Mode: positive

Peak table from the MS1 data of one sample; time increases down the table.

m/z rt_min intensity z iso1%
308.046 1.48 9.7e3 - -
322.054 1.48 6.1e3 - -
279.092 1.48 4.9e3 - -
574.161 1.49 1.3e4 1 20
284.099 1.49 1.2e4 - -
237.989 1.49 4.6e3 - -
353.041 1.49 3.4e4 1 11
292.073 1.49 3.3e4 1 13
159.027 1.49 1.3e4 - -
429.070 1.49 8.8e3 1 15
119.035 1.49 6.7e3 - -
559.392 1.49 5.9e3 - -
229.155 1.49 4.8e3 - -
154.022 1.49 4.1e3 2 17
370.029 1.49 4.0e3 - -
220.999 1.50 2.2e4 1 9
412.077 1.50 1.1e4 1 23
371.051 1.50 9.7e3 1 18
269.086 1.50 6.5e3 - -
482.997 1.50 5.9e3 1 22
309.043 1.50 6.5e3 - -
193.005 1.50 5.8e3 - -
258.130 1.50 3.8e3 - -
97.992 1.52 6.2e4 - -
599.086 1.52 4.2e4 - -
285.102 1.52 1.1e4 - -
77.039 1.52 1.0e4 - -
318.880 1.52 9.9e3 - -
198.940 1.52 9.9e3 - -
88.024 1.52 8.7e3 - -
231.909 1.52 8.0e3 - -
280.099 1.52 8.0e3 - -
100.113 1.52 7.1e3 - -
350.834 1.52 6.9e3 - -
220.873 1.52 6.0e3 - -
467.025 1.52 3.9e3 - -
239.969 1.53 3.6e3 - -
279.096 1.59 4.8e3 - -
338.948 1.65 3.6e3 - -
231.910 1.67 3.8e3 - -
239.969 1.67 3.8e3 1 24
235.049 1.68 4.4e3 - -
157.104 1.68 6.4e3 - -
272.933 1.69 4.1e3 - -
290.944 1.69 1.3e4 - -
162.008 1.71 6.4e3 - -
273.955 1.72 2.7e4 - -
158.961 1.72 5.0e3 - -
272.936 1.72 3.9e3 - -
204.045 1.72 4.3e3 - -
203.034 1.74 2.2e4 - -
79.018 1.74 1.1e4 - -
118.123 1.74 9.8e3 - -
254.997 1.74 4.7e3 - -
130.017 1.74 4.1e3 - -
291.964 1.74 3.7e3 - -
231.910 1.75 3.6e3 - -
128.019 1.75 2.7e4 - -
160.987 1.75 1.6e4 - -
257.979 1.75 1.4e4 - -
220.023 1.75 1.3e4 - -
108.537 1.75 5.2e3 - -
187.056 1.76 1.4e4 - -
334.025 1.77 4.1e3 - -
185.560 1.77 4.1e3 - -
134.118 1.77 1.8e4 1 7
293.077 1.78 5.0e3 - -
275.077 1.78 8.9e3 - -
167.012 1.78 7.6e3 - -
262.163 1.78 5.4e3 - -
188.066 1.79 2.6e4 - -
250.080 1.79 3.6e3 - -
920.274 1.79 4.6e3 2 79
362.086 1.81 5.2e3 1 17
231.907 1.81 3.8e3 - -
630.080 1.81 4.7e3 - -
297.107 1.83 4.3e3 - -
274.968 1.83 4.1e3 - -
239.969 1.83 4.7e3 - -
272.933 1.83 4.6e3 - -
246.206 1.83 4.4e3 - -
167.013 1.84 9.2e3 - -
192.066 1.85 5.3e3 - -
630.085 1.87 1.7e4 1 19
668.030 1.87 7.6e3 - -
652.059 1.87 3.6e3 - -
346.033 1.87 1.5e4 2 22
327.059 1.87 1.3e4 2 24
136.062 1.87 1.2e4 - -
542.068 1.87 1.2e4 1 16
355.040 1.87 1.2e4 2 25
653.110 1.87 1.1e4 - -
112.050 1.87 9.5e3 - -
334.519 1.87 5.3e3 - -
388.008 1.87 4.6e3 2 31
278.071 1.87 4.4e3 - -
338.049 1.87 4.3e3 2 32
152.056 1.88 1.9e4 - -
354.029 1.88 8.7e3 2 24
268.107 1.88 4.5e3 - -
669.106 1.88 9.8e3 1 18
307.065 1.88 4.7e3 - -
479.580 1.89 1.3e4 2 38
153.041 1.89 1.0e4 - -
498.555 1.89 6.9e3 2 41
254.161 1.90 4.4e3 - -
263.071 1.90 1.7e4 1 9
310.176 1.90 9.5e3 1 17
188.069 1.91 7.6e3 - -
302.002 1.91 6.5e3 - -
654.095 1.91 5.7e3 1 26
245.061 1.91 4.6e3 - -
351.999 1.91 3.9e3 - -
210.051 1.91 3.8e3 - -
250.038 1.91 4.4e4 - -
95.049 1.91 2.6e4 1 5
118.066 1.91 2.3e4 - -
149.060 1.91 1.7e4 1 11
369.113 1.91 1.7e4 1 16
267.029 1.91 1.2e4 - -
333.992 1.91 1.2e4 - -
102.047 1.91 1.0e4 - -
91.054 1.91 8.5e3 1 9
204.035 1.91 7.7e3 - -
119.072 1.91 7.3e3 - -
234.059 1.91 6.4e3 1 26
93.070 1.91 5.2e3 - -
453.065 1.91 4.8e3 - -
77.039 1.91 4.5e3 - -
251.045 1.91 4.4e3 - -
572.138 1.91 4.3e3 - -
247.128 1.91 4.0e3 - -
272.021 1.91 4.0e3 - -
339.068 1.91 3.6e3 - -
550.118 1.92 7.4e3 - -
439.596 1.92 6.7e3 - -
573.145 1.93 9.5e3 1 22
589.139 1.93 7.3e3 1 23
314.047 1.93 4.3e3 - -
306.050 1.93 9.8e3 2 21
462.102 1.93 6.6e3 - -
279.096 1.93 6.3e3 - -
438.602 1.93 5.1e3 3 72
336.070 1.94 3.3e4 1 9
617.203 1.94 1.7e4 - -
367.150 1.94 1.6e4 1 18
298.115 1.94 9.4e3 - -
329.205 1.94 5.9e3 2 34
440.087 1.94 4.8e3 2 34
244.165 1.94 4.3e3 - -
357.251 1.94 3.6e3 - -
329.454 1.94 3.9e3 - -
440.966 1.96 3.6e3 2 40
250.093 1.97 2.4e4 - -
240.102 1.97 1.3e4 1 14
262.083 1.97 5.2e3 - -
488.235 1.97 5.8e4 1 18
263.596 1.97 1.2e4 2 29
305.087 1.98 8.4e3 - -
346.964 1.98 6.9e3 2 35
574.128 1.98 6.7e3 - -
328.695 1.99 4.0e3 - -
282.119 1.99 3.7e3 - -
509.221 1.99 5.3e3 - -
487.238 1.99 3.9e3 2 53
298.045 2.02 6.3e4 - -
88.954 2.02 2.1e4 - -
318.878 2.02 1.0e4 - -
188.919 2.02 8.7e3 - -
280.097 2.02 7.4e3 - -
231.908 2.02 7.2e3 - -
77.039 2.02 7.1e3 - -
100.112 2.02 4.7e3 - -
239.969 2.04 6.0e3 - -
315.675 2.04 4.2e3 - -
279.092 2.05 5.9e3 - -
472.240 2.06 2.7e4 1 18
137.046 2.06 5.2e3 - -
247.128 2.06 6.6e3 - -
255.598 2.06 4.9e3 - -
273.061 2.07 5.4e3 - -
239.966 2.07 6.8e3 1 20
165.047 2.07 3.8e3 - -
128.045 2.10 5.4e4 - -
272.936 2.10 6.2e3 - -
181.071 2.11 3.6e3 - -
220.117 2.11 3.7e4 - -
195.123 2.11 2.0e4 - -
233.077 2.11 1.3e4 - -
217.369 2.11 1.1e4 - -
201.131 2.11 6.1e3 - -
317.101 2.11 4.0e3 - -
299.091 2.11 3.9e3 - -
384.116 2.14 5.1e4 1 13
252.074 2.15 8.6e3 - -
220.023 2.15 6.2e3 - -
424.193 2.15 5.7e3 2 42
247.128 2.16 2.1e4 - -
201.124 2.16 3.8e3 - -
118.123 2.16 6.6e3 - -
128.019 2.17 2.0e4 - -
139.018 2.17 1.3e4 - -
279.092 2.17 6.2e3 - -
236.073 2.17 5.2e3 - -
431.536 2.18 3.8e3 3 70
406.234 2.19 4.4e3 3 76
257.979 2.19 1.2e4 - -
207.112 2.20 9.8e3 1 9
272.933 2.20 7.3e3 - -
274.968 2.20 3.9e3 - -
202.014 2.21 6.7e3 - -
239.966 2.22 7.5e3 - -
297.169 2.23 2.4e4 2 34
417.245 2.23 2.2e4 1 20
274.965 2.23 4.1e3 - -
593.327 2.23 3.8e3 - -
232.154 2.23 4.7e4 1 12
365.213 2.24 2.2e4 2 32
302.195 2.24 2.9e4 1 13
485.359 2.24 1.1e4 1 26
243.184 2.24 4.8e3 - -
185.022 2.25 1.4e4 - -
226.040 2.26 4.3e3 - -
391.562 2.26 8.0e3 3 44
244.050 2.26 4.3e3 - -
215.092 2.28 7.6e3 - -
454.739 2.29 3.8e3 2 39
239.149 2.30 1.2e4 - -
262.136 2.30 8.5e3 - -
239.966 2.30 7.6e3 - -
201.108 2.30 5.9e3 - -
277.107 2.30 3.7e3 - -
298.097 2.30 5.0e4 1 12
136.062 2.30 1.3e4 1 5
360.019 2.30 5.7e3 1 15
201.111 2.30 5.5e3 - -
320.080 2.30 5.1e3 - -
230.141 2.30 4.5e3 - -
243.184 2.33 3.3e4 2 26
346.223 2.33 1.4e4 1 16
229.152 2.33 6.6e3 - -
485.359 2.34 5.4e4 1 22
227.081 2.34 7.9e3 - -
284.071 2.34 4.9e3 - -
118.066 2.34 5.3e4 1 6
205.097 2.34 3.5e4 1 10
170.060 2.34 2.2e4 1 11
289.049 2.34 1.9e4 - -
159.092 2.34 1.5e4 - -
117.058 2.34 1.2e4 - -
132.080 2.34 1.2e4 1 12
622.326 2.34 1.2e4 1 8
115.054 2.34 1.1e4 1 14
130.065 2.34 8.2e3 1 13
622.075 2.34 8.2e3 2 96
306.038 2.34 7.6e3 1 10
142.065 2.34 7.5e3 - -
373.000 2.34 7.3e3 - -
188.318 2.34 6.4e3 - -
498.063 2.34 6.1e3 - -
302.079 2.34 5.9e3 - -
497.863 2.34 4.2e3 - -
498.263 2.34 4.2e3 - -
622.828 2.34 3.9e3 - -
447.131 2.34 3.9e3 - -
243.044 2.35 6.6e3 - -
590.312 2.35 5.3e3 2 36
414.908 2.35 4.4e3 3 65
439.242 2.36 3.8e3 3 78
708.355 2.37 4.0e3 2 48
734.300 2.38 1.8e4 1 32
386.628 2.38 1.4e4 2 36
577.259 2.38 2.7e4 1 25
441.331 2.38 1.1e4 1 16
221.172 2.38 7.6e3 2 24
633.331 2.38 7.3e3 3 101
475.253 2.39 9.6e3 2 48
475.506 2.39 8.8e3 - -
281.113 2.39 9.0e3 - -
437.260 2.40 1.4e4 2 47
257.975 2.40 1.0e4 - -
261.143 2.42 1.5e4 1 14
272.936 2.42 7.5e3 - -
281.055 2.42 4.6e3 - -
442.556 2.42 3.7e3 3 69
547.622 2.43 7.3e3 - -
718.305 2.43 6.5e3 1 28
378.631 2.43 5.7e3 1 16
339.163 2.43 4.1e3 - -
384.770 2.43 3.9e3 2 46
305.157 2.44 4.5e4 1 10
283.175 2.44 1.6e4 - -
527.783 2.44 6.9e3 2 51
686.317 2.45 1.2e4 1 33
529.790 2.45 7.4e3 2 61
362.635 2.45 6.8e3 2 37
155.155 2.45 2.4e4 1 12
220.132 2.45 9.3e3 1 14
316.212 2.46 1.2e4 1 16
218.151 2.47 5.6e3 1 14
547.950 2.48 1.1e4 3 84
470.722 2.48 3.7e3 2 54
70.013 2.48 5.6e3 - -
301.119 2.49 1.1e4 1 13
393.173 2.49 3.7e3 1 25
384.771 2.50 1.5e4 2 46
174.021 2.50 5.6e3 - -
505.265 2.50 4.5e3 3 89
279.092 2.51 6.1e3 - -
298.045 2.52 5.2e4 - -
88.953 2.52 1.8e4 - -
318.878 2.52 1.1e4 - -
88.024 2.52 7.0e3 - -
280.097 2.52 6.9e3 - -
120.080 2.52 5.5e3 - -
101.950 2.52 5.2e3 - -
100.112 2.52 4.1e3 - -
167.012 2.52 2.0e4 - -
197.173 2.52 9.4e3 - -
231.907 2.52 4.6e3 - -
156.041 2.52 4.1e3 - -
585.374 2.53 1.3e4 1 24
169.046 2.53 6.8e3 - -
293.190 2.53 4.1e3 2 38
510.582 2.54 1.5e4 3 86
195.087 2.54 8.7e3 - -
396.873 2.54 5.5e3 3 76
295.128 2.54 3.6e3 - -
349.184 2.56 6.2e4 1 11
327.200 2.56 3.4e4 1 13
344.227 2.56 2.7e4 1 14
365.155 2.56 5.6e3 1 21
279.133 2.57 7.3e3 - -
147.090 2.57 4.9e3 1 15
165.046 2.57 4.0e3 - -
282.907 2.57 3.7e3 - -
118.122 2.58 6.6e3 - -
491.752 2.58 4.2e3 2 58
255.945 2.59 2.2e4 - -
358.197 2.59 6.0e3 - -
718.929 2.60 6.1e3 - -
719.071 2.60 5.5e3 - -
838.582 2.60 5.4e3 3 88
719.220 2.60 5.3e3 - -
629.191 2.60 4.8e3 - -
718.786 2.60 4.3e3 - -
629.441 2.60 4.3e3 - -
246.170 2.60 6.7e3 - -
838.415 2.60 4.4e3 3 125
770.733 2.61 1.4e4 - -
660.917 2.61 1.3e4 - -
770.567 2.61 1.1e4 3 110
661.059 2.61 1.0e4 - -
834.412 2.61 9.0e3 2 55
578.303 2.61 7.7e3 - -
834.244 2.61 7.3e3 2 91
578.430 2.61 7.2e3 - -
678.924 2.61 6.7e3 - -
791.909 2.61 5.7e3 3 131
661.204 2.61 5.7e3 - -
924.678 2.61 5.5e3 - -
578.178 2.61 5.2e3 2 61
594.438 2.61 4.4e3 - -
770.401 2.61 3.8e3 1 66
661.348 2.61 3.7e3 - -
710.078 2.61 6.0e4 - -
709.937 2.61 5.9e4 1 2
828.086 2.61 4.7e4 1 5
710.220 2.61 4.4e4 - -
709.793 2.61 4.1e4 1 7
827.920 2.61 3.5e4 3 129
828.425 2.61 3.1e4 - -
710.362 2.61 2.6e4 - -
621.318 2.61 2.0e4 - -
621.447 2.61 1.8e4 - -
993.504 2.61 1.7e4 1 12
621.195 2.61 1.6e4 2 56
993.706 2.61 1.5e4 - -
660.775 2.61 1.5e4 - -
621.572 2.61 1.5e4 - -
709.648 2.61 1.5e4 1 43
710.505 2.61 1.3e4 - -
827.755 2.61 1.3e4 1 78
993.303 2.61 1.3e4 1 29
993.902 2.61 1.2e4 - -
771.069 2.61 9.2e3 - -
679.068 2.61 9.1e3 - -
679.211 2.61 8.2e3 - -
792.076 2.61 7.3e3 3 82
994.106 2.61 7.0e3 - -
679.356 2.61 5.9e3 - -
621.070 2.61 5.7e3 - -
924.879 2.61 5.4e3 - -
993.102 2.61 4.7e3 - -
715.357 2.61 4.7e3 - -
670.920 2.61 4.6e3 - -
924.476 2.61 4.6e3 - -
782.569 2.61 4.3e3 - -
671.066 2.61 4.2e3 - -
660.490 2.61 4.2e3 - -
